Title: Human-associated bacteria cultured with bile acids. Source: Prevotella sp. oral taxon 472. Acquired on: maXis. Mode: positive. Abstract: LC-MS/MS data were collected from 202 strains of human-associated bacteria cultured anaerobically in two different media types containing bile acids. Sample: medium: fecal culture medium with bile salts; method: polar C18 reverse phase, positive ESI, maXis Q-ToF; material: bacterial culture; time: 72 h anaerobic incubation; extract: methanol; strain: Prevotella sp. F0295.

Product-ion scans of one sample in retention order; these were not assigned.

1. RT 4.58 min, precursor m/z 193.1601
82.9375,11.30
91.0526,9.13
107.0487,42.82
109.9638,10.87
130.9992,8.70
132.0490,13.05
134.0849,8.70
135.0454,100.00
154.9392,10.65
163.0329,7.82

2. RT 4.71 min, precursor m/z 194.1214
107.0438,13.81
109.0999,7.15
111.0802,8.65
135.0428,100.00
136.0522,13.98
147.9075,7.32
154.0736,6.65
155.9982,6.49
182.9389,6.99
194.1180,9.65

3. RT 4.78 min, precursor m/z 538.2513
128.9632,5.91
264.9723,6.70
366.8624,6.04
449.1128,7.09
460.8727,6.70
483.2317,6.17
502.2336,12.73
520.2472,12.47
521.2480,11.55
538.2533,100.00

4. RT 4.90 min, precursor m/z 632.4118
355.2631,100.00
356.2672,25.10
373.2731,24.21
374.2765,5.70
431.2770,21.35
432.2790,6.73
447.2423,11.45
465.2532,25.63
466.2530,8.06
483.2628,6.20

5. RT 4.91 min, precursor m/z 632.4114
355.2643,100.00
356.2660,32.03
373.2719,23.39
374.2804,5.16
431.2750,28.44
432.2738,7.01
447.2369,20.08
448.2386,5.65
465.2495,24.74
466.2593,6.20

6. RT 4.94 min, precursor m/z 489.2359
80.9491,48.83
82.9467,18.31
429.2296,27.64
431.2750,98.19
432.2769,30.88
433.2332,23.52
447.2448,57.28
453.2573,100.00
465.2520,95.70
489.2397,23.16

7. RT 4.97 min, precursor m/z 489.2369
80.9482,100.00
82.9452,16.50
431.2805,57.76
447.2391,72.90
453.2645,66.26
454.2552,25.95
465.2577,50.68
466.2610,21.70
483.2631,20.75
489.2407,35.13

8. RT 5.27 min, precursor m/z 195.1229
84.9567,5.48
100.0747,5.62
107.0488,73.54
108.0517,10.03
109.0531,7.75
110.9619,5.35
135.0447,100.00
144.0929,6.41
154.9405,9.63
178.0833,5.88

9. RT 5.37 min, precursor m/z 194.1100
84.9593,10.08
85.9486,10.28
107.0489,100.00
116.9883,8.87
122.0667,7.86
135.0451,95.17
137.0545,6.85
149.0409,7.06
151.1132,7.26
156.9283,11.29

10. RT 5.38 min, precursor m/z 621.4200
290.9322,17.07
351.9593,15.81
393.9643,26.93
415.9760,13.98
455.9846,28.17
475.9928,23.02
477.9870,53.37
540.0059,100.00
541.0096,30.69
558.0157,29.32

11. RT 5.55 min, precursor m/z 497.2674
83.0589,55.76
150.8910,8.40
186.8992,9.07
203.0297,13.50
233.0490,10.17
244.8675,10.17
437.1949,100.00
438.1958,36.50
453.1575,15.49
453.2643,12.39

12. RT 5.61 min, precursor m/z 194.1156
80.9923,6.75
105.0700,11.04
107.0478,41.11
135.0435,100.00
136.0488,18.41
160.9064,8.59

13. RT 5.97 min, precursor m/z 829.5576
357.2800,5.29
415.2868,5.86
416.2847,3.69
437.1927,27.51
437.2641,100.00
438.1971,5.01
438.2692,28.22
441.2996,13.78
442.3185,2.88
829.5549,5.66

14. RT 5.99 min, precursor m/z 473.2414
80.9483,77.34
349.1736,12.21
413.2465,27.17
415.2813,100.00
416.2906,21.26
431.2445,33.28
437.2664,30.13
438.2676,21.26
449.2512,53.37
450.2727,13.39

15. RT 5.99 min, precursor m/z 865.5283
80.9483,15.45
82.9446,12.45
437.2650,25.71
438.2687,6.34
450.1006,5.05
473.2406,100.00
474.2420,25.78
475.2391,34.99
476.2489,8.52
573.2463,6.11

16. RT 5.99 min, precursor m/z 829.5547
184.0724,9.03
415.2838,4.25
435.2509,3.64
437.1922,23.24
437.2644,100.00
438.2002,7.69
438.2656,20.12
439.2730,4.50
441.2985,11.09
829.5612,10.85

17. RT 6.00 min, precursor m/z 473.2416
80.9485,100.00
82.9455,40.80
307.1212,10.25
363.1658,10.06
415.2779,57.86
417.2946,11.96
431.2445,41.75
437.2648,59.96
438.2573,13.28
467.2729,11.57

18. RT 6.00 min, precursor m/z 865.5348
80.9496,15.67
82.9440,5.90
415.2758,5.17
437.2646,21.57
438.2642,4.04
473.2386,100.00
474.2451,21.48
475.2390,29.25
476.2386,9.94
476.7465,4.36

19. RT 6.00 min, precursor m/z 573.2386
84.0802,9.41
163.1456,11.69
323.9461,10.55
357.2768,24.54
415.2805,28.66
435.2134,12.16
437.2659,100.00
438.2630,23.17
505.2523,36.47
544.2238,10.78

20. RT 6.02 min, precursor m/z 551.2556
140.0694,12.72
157.0100,7.23
415.2845,16.61
417.3046,12.72
437.2664,100.00
438.2703,31.49
449.2533,7.81
492.2125,7.66
498.1997,6.79
505.2545,15.32

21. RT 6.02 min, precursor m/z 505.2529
80.9514,10.68
140.0706,8.12
405.1814,7.48
411.1994,8.54
421.2368,10.25
431.2469,33.33
437.2634,100.00
438.2671,8.54
455.2736,7.48
467.2750,21.36

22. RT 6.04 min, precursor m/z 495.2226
184.8947,10.93
193.0112,10.70
295.1602,10.24
327.1800,11.40
337.1155,10.00
357.2811,21.63
412.2077,10.70
432.2559,11.86
437.2656,100.00
438.2608,26.98

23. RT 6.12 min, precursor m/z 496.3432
83.0626,10.12
90.9777,12.65
158.9670,9.92
164.9257,13.43
174.9559,11.87
184.0734,100.00
185.9897,10.31
250.8763,9.92
252.9553,9.92
437.2657,23.54

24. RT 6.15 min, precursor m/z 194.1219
99.0545,4.06
107.0495,56.79
124.0798,5.96
133.9691,5.96
135.0434,100.00
136.0507,12.29
162.8964,4.82

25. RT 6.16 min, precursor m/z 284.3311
119.0855,6.25
147.1173,9.17
170.9763,7.92
184.1906,6.25
230.8599,8.54
238.2160,11.04
256.2181,4.38
284.3294,100.00

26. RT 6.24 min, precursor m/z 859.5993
265.2782,8.36
283.0130,8.64
390.2468,7.24
441.2968,100.00
442.2991,29.66
443.3049,16.30
530.1185,8.36
549.8430,8.07
725.0351,7.94
726.5718,7.66

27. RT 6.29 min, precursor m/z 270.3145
85.0994,6.51
87.0454,8.98
102.0966,7.22
109.0774,10.74
117.0051,6.51
121.0874,7.57
186.2198,36.96
225.1279,10.57
239.1684,7.39
270.3141,100.00

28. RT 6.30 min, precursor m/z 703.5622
86.0961,11.79
130.0388,5.26
184.0726,100.00
185.0825,5.95
221.1167,6.06
226.9502,25.51
295.8554,6.52
296.8694,5.49
296.9977,5.49
308.9640,5.15

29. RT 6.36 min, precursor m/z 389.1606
91.0563,35.52
211.0253,59.62
229.0355,82.96
230.0348,27.00
247.0448,100.00
248.0556,32.59
249.0419,17.52
287.0552,52.29
323.0742,53.27
324.0729,24.82

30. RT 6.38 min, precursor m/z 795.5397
128.9557,18.63
158.9649,14.47
184.0740,22.79
217.9319,13.72
226.9547,19.60
320.8508,19.12
441.2976,16.66
476.7967,12.74
544.8609,12.99
795.5450,100.00
